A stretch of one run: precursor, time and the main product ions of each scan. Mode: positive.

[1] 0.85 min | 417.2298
strong (>30%): 136.075
medium (5-30%): 129.102 169.133 119.049 137.078 147.044 197.128 181.096 240.134 286.175 239.151 91.054 211.118 239.115

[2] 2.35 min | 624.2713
strong (>30%): 622.030 274.140 136.075
medium (5-30%): 185.092 540.007 177.087 157.097 275.143
weak (<5%): 159.076 187.071 437.203 558.017

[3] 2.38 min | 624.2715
strong (>30%): 622.030 274.140 136.075
medium (5-30%): 185.092 540.007 177.087 157.097 275.144
weak (<5%): 159.076 187.072

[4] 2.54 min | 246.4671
strong (>30%): 110.071
medium (5-30%): 162.103 235.120 86.096 146.116 111.075 93.046 207.123
weak (<5%): 83.061

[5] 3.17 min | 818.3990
strong (>30%): 818.399 493.233 326.173
medium (5-30%): 494.236 245.130 249.111 197.129 169.134 217.135 475.222 346.179 622.277 396.179 570.296

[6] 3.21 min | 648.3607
strong (>30%): 216.099 285.121 303.131 233.151 398.206
medium (5-30%): 105.066 302.173 517.265 201.124 268.095 173.129 215.141 286.117 199.073

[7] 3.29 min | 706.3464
strong (>30%): 203.103
medium (5-30%): 136.076 235.145 497.275 204.107 263.141 183.151 369.217 70.066 660.337 268.167 274.140
weak (<5%): 351.205 211.144

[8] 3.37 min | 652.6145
strong (>30%): 279.135 211.145
medium (5-30%): 147.077 183.150 130.051 136.076 280.138 129.103 233.130 226.119 374.210 442.203 216.099 643.380

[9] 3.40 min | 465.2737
strong (>30%): 136.076 156.077 110.072
medium (5-30%): 155.083 120.082 337.227 217.136 193.097 86.097 233.130 183.148 366.217 129.102 423.236

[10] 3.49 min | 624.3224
strong (>30%): 622.033
medium (5-30%): 540.010

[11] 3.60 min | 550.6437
strong (>30%): 136.075 299.140
medium (5-30%): 183.149 327.134 182.081 211.144 268.166 293.113 351.204 165.054 300.142 292.130 137.078 247.109

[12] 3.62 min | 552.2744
strong (>30%): 136.075 299.138
medium (5-30%): 183.149 327.134 182.082 351.204 268.166 211.144 293.115 137.078 165.054 300.143 292.129 247.108

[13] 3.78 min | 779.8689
strong (>30%): 350.168
medium (5-30%): 185.090 235.142 136.074 351.172 253.116 157.095 263.137 497.268 166.084 183.147 120.079 369.210 660.329

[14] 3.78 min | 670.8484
strong (>30%): 201.122 634.325 173.126 300.189 136.074 635.324 270.117 217.132
medium (5-30%): 245.126 235.143 120.078 502.273 337.221 155.082

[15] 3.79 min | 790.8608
strong (>30%): 350.168 235.142 659.796 136.074 660.295 183.147
medium (5-30%): 351.172 263.137 185.089 660.797 253.118 211.142 120.078 157.096

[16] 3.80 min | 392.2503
strong (>30%): 120.079
medium (5-30%): 233.162 86.096 121.082 245.183

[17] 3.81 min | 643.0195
strong (>30%): 136.074 249.156 183.147 351.199 155.079
medium (5-30%): 268.162 464.748 530.335 211.142 175.116 277.152 379.193 266.110 86.096

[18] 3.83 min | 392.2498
strong (>30%): 120.079
medium (5-30%): 86.096 233.162 121.082
weak (<5%): 245.182

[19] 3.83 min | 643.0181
strong (>30%): 136.073 249.156 183.146 155.079 351.198
medium (5-30%): 530.335 268.163 464.749 175.116 211.141 86.096 277.151 266.110 379.194

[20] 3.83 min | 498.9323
strong (>30%): 120.079 219.146
medium (5-30%): 227.099 217.131 129.100 199.105 247.141 141.101 186.121 169.094 245.125 326.167 121.082 70.065

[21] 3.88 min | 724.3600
strong (>30%): 233.146 326.167 169.131 197.125
medium (5-30%): 120.079 542.742 327.168 215.136 475.213 86.095 217.131 245.126 132.099 570.284

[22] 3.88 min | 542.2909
strong (>30%): 120.079 219.146 227.100 217.130
medium (5-30%): 129.100 199.104 247.141 141.101 169.094 234.141 121.082 245.124 326.168 183.146

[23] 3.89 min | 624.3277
strong (>30%): 622.021
medium (5-30%): 539.999
weak (<5%): 116.069 217.079 477.983

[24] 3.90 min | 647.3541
strong (>30%): 183.146 211.140 415.229 136.073 205.095 249.156
medium (5-30%): 318.178 536.230 157.093 268.163 155.079 544.351 86.095 416.231

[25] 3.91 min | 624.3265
strong (>30%): 622.020
medium (5-30%): 539.998
weak (<5%): 217.078 116.068 477.982

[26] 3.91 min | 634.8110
strong (>30%): 279.130 536.227
medium (5-30%): 280.133 233.125 617.296 357.147 70.065 243.104 537.229 470.228 136.073 504.212 228.130 261.119

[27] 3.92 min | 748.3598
strong (>30%): 415.228 211.141 183.146
medium (5-30%): 416.231 318.177 185.090 546.268 316.128 205.093 203.100 212.143 748.360 431.188 104.051

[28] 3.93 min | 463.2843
strong (>30%): 120.078 191.115 219.109
medium (5-30%): 86.095 245.182 192.118 121.082 233.161
weak (<5%): 220.112

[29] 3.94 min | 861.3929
strong (>30%): 350.166 327.129 299.134
medium (5-30%): 185.089 351.169 136.073 253.113 426.196 157.094 328.132 421.201 497.264 300.137 660.324

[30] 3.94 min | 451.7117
strong (>30%): 136.073 207.110 120.079 235.104
medium (5-30%): 227.098 199.104 382.169 283.139 132.099 137.077 243.129 70.065 358.193 208.112

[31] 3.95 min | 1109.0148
strong (>30%): 1109.016 415.228 950.945 951.446 212.099
medium (5-30%): 416.231 951.948 211.141 183.146 845.398 422.233 952.446 527.237 546.266

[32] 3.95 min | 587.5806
strong (>30%): 136.073
medium (5-30%): 299.134 327.129 137.077 300.136 183.146 120.078 435.660 91.054
weak (<5%): 457.674 399.665 70.065

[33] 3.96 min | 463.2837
strong (>30%): 120.078 191.114 219.109
medium (5-30%): 86.095 245.182 121.082 192.117 233.162 251.146
weak (<5%): 223.152 211.140 147.073

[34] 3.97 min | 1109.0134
strong (>30%): 415.227 1109.012 212.099 950.943 951.444
medium (5-30%): 211.140 416.230 951.945 183.146 422.234 527.237 845.397 546.265 952.447

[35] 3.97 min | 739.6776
strong (>30%): 188.067 205.094 212.098 183.147
medium (5-30%): 554.235 86.096 159.088 211.140 415.228 146.057 189.072 136.074 213.103 316.143

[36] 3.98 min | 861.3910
strong (>30%): 350.164 327.129 299.134 230.110
medium (5-30%): 136.073 351.170 185.087 527.274 253.114 157.094 426.195 183.147 323.166 594.317

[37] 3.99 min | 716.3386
strong (>30%): 233.124 442.188 261.118 136.073 345.138
medium (5-30%): 617.293 443.192 357.144 70.065 243.104 234.126 470.227 228.129 504.210

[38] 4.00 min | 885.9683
strong (>30%): 249.155 885.965 772.385 136.072 405.204 277.150 101.069 747.393 351.197 773.389
medium (5-30%): 268.159 747.899 462.229 748.397

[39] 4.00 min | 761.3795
strong (>30%): 392.185 244.124 323.166 682.340 120.079 485.231 380.166 747.855 640.355 673.330 269.101 410.196 295.135 682.841

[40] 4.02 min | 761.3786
strong (>30%): 392.186 323.164 673.329 640.352 269.101 244.124 120.078 380.163 485.230 682.338 682.835 410.196 226.113 397.159

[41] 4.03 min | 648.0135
strong (>30%): 554.236 555.236 136.073
medium (5-30%): 249.155 572.244 183.145 268.163 417.169 211.141 86.095 155.080 159.087 536.227 351.197

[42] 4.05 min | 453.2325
strong (>30%): 120.078 217.129 219.145 247.137
medium (5-30%): 245.122 169.093 227.098 141.100 199.103 318.175 344.176 70.064 130.045 183.109

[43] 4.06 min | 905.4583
strong (>30%): 344.174 588.290
medium (5-30%): 905.458 589.292 345.177 659.327 227.097 562.291 491.240 245.123 217.128 318.174 247.137 660.330

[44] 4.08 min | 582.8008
strong (>30%): 243.164 217.077 110.068 189.081 171.072 251.142 581.287 494.223
medium (5-30%): 343.154 244.085 136.072 365.184 187.101 242.141

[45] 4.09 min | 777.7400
strong (>30%): 242.143 136.071 405.201 249.154 277.148
medium (5-30%): 131.114 86.094 351.192 183.143 292.123 530.328 464.741 225.117 268.158

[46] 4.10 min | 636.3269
strong (>30%): 436.219 408.226 266.118
medium (5-30%): 323.136 437.222 355.149 226.112 86.094 110.068 395.686 435.258 331.168 155.087 244.088

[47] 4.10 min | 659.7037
strong (>30%): 129.098 159.087 136.071 439.734 315.137 298.111
medium (5-30%): 476.275 130.061 589.350 339.194 101.069 496.277 231.164 440.239

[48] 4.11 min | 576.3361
strong (>30%): 404.716 120.077 405.216 183.144 390.719 136.071 86.094 342.196 231.164 447.260 267.142
medium (5-30%): 391.224 155.078 211.139

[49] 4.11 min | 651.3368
strong (>30%): 120.077 219.143 227.095 217.128 247.137
medium (5-30%): 326.160 245.122 230.109 129.099 199.104 169.093 136.071 173.124 201.114

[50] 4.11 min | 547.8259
strong (>30%): 376.207 376.707 313.684 362.208 240.151 327.681
medium (5-30%): 314.183 362.710 86.094 120.077 183.144 70.064 231.166 353.219

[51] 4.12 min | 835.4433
strong (>30%): 292.123 136.072 229.150 421.163 181.093 835.444
medium (5-30%): 624.864 197.124 169.129 275.097 625.368 258.103 293.126 422.167

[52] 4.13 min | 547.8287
strong (>30%): 120.078 267.143
medium (5-30%): 217.130 227.098 295.138 129.099 245.123 376.209 169.093 313.686 121.080 219.145 326.162 467.245

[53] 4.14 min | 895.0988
strong (>30%): 640.354 392.185 355.228 323.164 315.139 768.426 641.358 410.195 669.358
medium (5-30%): 491.251 395.221 526.259 882.921 295.135

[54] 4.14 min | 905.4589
strong (>30%): 491.241 735.357 905.460 326.165 227.098 736.361
medium (5-30%): 492.244 570.281 245.123 471.215 217.129 740.383 268.160 265.149

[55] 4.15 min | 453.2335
strong (>30%): 120.078 217.129 227.097 245.123 166.083 199.103
medium (5-30%): 70.064 326.164 72.080 143.115 268.160 218.131 121.080 171.108

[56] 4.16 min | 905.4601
strong (>30%): 491.241 735.357 326.165 905.460 227.098
medium (5-30%): 736.360 492.243 245.123 217.129 471.215 570.281 268.160 740.383 265.149

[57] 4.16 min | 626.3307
strong (>30%): 623.019 120.078 219.144
medium (5-30%): 247.139 624.021 227.098 217.128 326.163 218.144 365.210 540.997 169.131 220.147 245.124

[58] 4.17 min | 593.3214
strong (>30%): 343.158 344.164
medium (5-30%): 470.257 345.173 591.306 468.241 593.322 471.257 467.233
weak (<5%): 466.227 469.248

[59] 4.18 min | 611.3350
strong (>30%): 245.108 197.125 296.190
medium (5-30%): 395.258 169.130 583.312 455.257 342.174 120.078 148.057 427.259 246.113 584.319 217.127

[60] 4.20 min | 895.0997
strong (>30%): 640.353 392.184 323.166 410.196 641.358 491.253
medium (5-30%): 883.422 526.261 120.078 395.220 543.300 295.133 685.809 187.102

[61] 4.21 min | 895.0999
strong (>30%): 640.353 392.186 323.165 410.195 491.251 641.355 395.222
medium (5-30%): 120.078 295.133 526.259 296.152 883.420 543.301 673.328

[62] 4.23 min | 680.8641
strong (>30%): 229.150
medium (5-30%): 217.077 230.153 110.069 189.083 70.064 183.146 251.145 316.143 672.305 559.226
weak (<5%): 365.186 223.149 607.311

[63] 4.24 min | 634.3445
strong (>30%): 136.072 249.154
medium (5-30%): 277.148 334.169 250.156 137.075 175.115 529.335 86.095 258.104 193.093 221.087
weak (<5%): 530.343 288.198

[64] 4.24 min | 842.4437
strong (>30%): 307.123 279.128 229.150 436.164 842.443 624.866 625.366 169.130 136.073 197.124
medium (5-30%): 280.131 745.360 310.206 308.127

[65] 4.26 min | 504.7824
strong (>30%): 136.072 339.196 183.145
medium (5-30%): 211.140 249.154 264.130 502.256 86.094 277.150 340.197 101.069 132.099 292.123 247.103

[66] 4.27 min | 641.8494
strong (>30%): 159.088 384.180 497.263
medium (5-30%): 610.345 130.062 297.148 315.139 231.165 298.113 498.263 101.069 385.184 611.348 204.108

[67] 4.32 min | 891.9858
strong (>30%): 292.123 891.985 421.164 136.073 342.232 181.093 681.406
medium (5-30%): 681.908 197.124 169.130 730.363 211.140 275.097 422.167

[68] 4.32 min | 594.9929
strong (>30%): 136.073 181.093 292.123 169.130
medium (5-30%): 421.164 183.144 197.124 70.065 132.098 258.104 275.096 293.126 86.094 467.263

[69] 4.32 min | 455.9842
strong (>30%): 136.073 181.093 292.124
medium (5-30%): 424.184 421.167 70.064 352.654 169.130 155.078 86.096 227.097 119.046 338.131 258.102

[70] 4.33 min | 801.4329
strong (>30%): 147.073 260.155 470.288 130.047 211.140 183.145
medium (5-30%): 615.318 324.222 217.077 615.818 471.291 672.361 671.859 566.793

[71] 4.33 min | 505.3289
strong (>30%): 120.078 233.159 261.154 86.095
medium (5-30%): 245.182 199.177 234.162 262.157 121.080 136.071 227.171
weak (<5%): 246.186 279.166 132.098

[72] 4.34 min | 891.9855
strong (>30%): 292.123 421.163 136.072 891.984 181.093 342.232
medium (5-30%): 681.404 169.130 681.907 197.124 275.098 183.145 211.140 258.103

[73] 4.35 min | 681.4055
strong (>30%): 169.130 197.124 681.406
medium (5-30%): 183.145 342.232 170.133 310.206 211.140 510.792 559.318 70.065 367.228 559.820 198.129

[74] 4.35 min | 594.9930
strong (>30%): 136.072 292.124 181.093
medium (5-30%): 169.130 421.163 183.144 275.098 132.098 197.125 137.075 86.095 264.127 70.065 258.104

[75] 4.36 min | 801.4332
strong (>30%): 147.073 260.155 470.289 130.047 211.138 324.222 615.317 615.818
medium (5-30%): 183.144 217.077 471.292 671.859 672.356 566.792

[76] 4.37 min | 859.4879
strong (>30%): 258.103 230.109 169.130 859.485 197.124 731.437 730.936 231.165 240.093 850.482 437.194 850.980 441.297 211.140

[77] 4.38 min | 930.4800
strong (>30%): 649.309 233.122 261.118 649.812 245.181 143.115 613.791 844.931 845.429 734.859 734.361 120.078 650.308 722.839

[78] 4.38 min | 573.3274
strong (>30%): 219.108 191.114 120.078 332.187 86.094
medium (5-30%): 399.669 199.178 227.171 245.181 169.131 333.194 220.107 197.123 413.670

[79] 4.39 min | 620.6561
strong (>30%): 539.995 477.980 558.007
medium (5-30%): 475.984 393.961 455.976 415.963 413.968 540.996 331.946 351.952 457.974
weak (<5%): 289.937 329.953

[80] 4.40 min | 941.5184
strong (>30%): 941.519 292.123 421.164 136.072
medium (5-30%): 181.093 441.298 730.938 730.363 825.937 731.440 826.439 882.478 882.980 231.165

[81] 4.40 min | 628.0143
strong (>30%): 136.072 292.123 181.093 421.163
medium (5-30%): 231.165 169.130 86.095 275.096 197.124 183.145 258.103 70.065 293.126 422.166

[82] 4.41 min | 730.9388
strong (>30%): 169.130 197.124 730.938 615.859 559.318
medium (5-30%): 616.360 510.792 559.819 231.165 672.400 672.901 211.140 310.206 511.293

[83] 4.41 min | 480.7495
strong (>30%): 136.073
medium (5-30%): 181.093 292.123 457.722 169.129 147.040 421.164 119.047 86.096 137.076 275.099 227.096 462.256 167.078

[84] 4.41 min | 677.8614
strong (>30%): 199.140 171.145 583.313 227.098 455.257 342.174 584.313 150.054
medium (5-30%): 249.122 199.103 475.214 472.282 169.132 245.123

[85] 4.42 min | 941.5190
strong (>30%): 941.519 292.123 421.164 136.073
medium (5-30%): 181.093 441.299 730.939 730.363 825.938 826.440 731.441 882.479 231.165 617.281

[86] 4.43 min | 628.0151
strong (>30%): 136.072 292.123 181.093 421.164 231.166
medium (5-30%): 169.130 86.095 183.145 197.124 275.097 211.139 70.064 293.125 258.101

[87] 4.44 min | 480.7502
strong (>30%): 136.072
medium (5-30%): 181.093 292.123 457.723 137.076 86.095 120.078 458.225 119.047 70.065 191.114 91.052 429.212 169.130

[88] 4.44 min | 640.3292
strong (>30%): 136.073 181.093
medium (5-30%): 292.123 137.076 169.130 275.100 258.103 147.041 202.082 595.306 526.247 182.096
weak (<5%): 421.163 612.322

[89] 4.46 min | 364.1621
strong (>30%): 120.078 326.138
medium (5-30%): 103.052 262.119 317.134 121.081 327.142 222.095
weak (<5%): 349.145 285.121 213.094 340.137 236.099 275.121

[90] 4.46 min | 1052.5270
strong (>30%): 491.241 735.358 1052.527 736.361 326.165
medium (5-30%): 492.244 806.393 227.098 570.282 471.215 562.291 887.450 245.124 217.129

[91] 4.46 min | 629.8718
strong (>30%): 183.145 136.073 342.232 593.294 292.124 181.093 169.130 211.140 231.166 565.298 343.156 197.124 86.095
medium (5-30%): 110.069

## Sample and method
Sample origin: Mus musculus
Instrument: impact
Run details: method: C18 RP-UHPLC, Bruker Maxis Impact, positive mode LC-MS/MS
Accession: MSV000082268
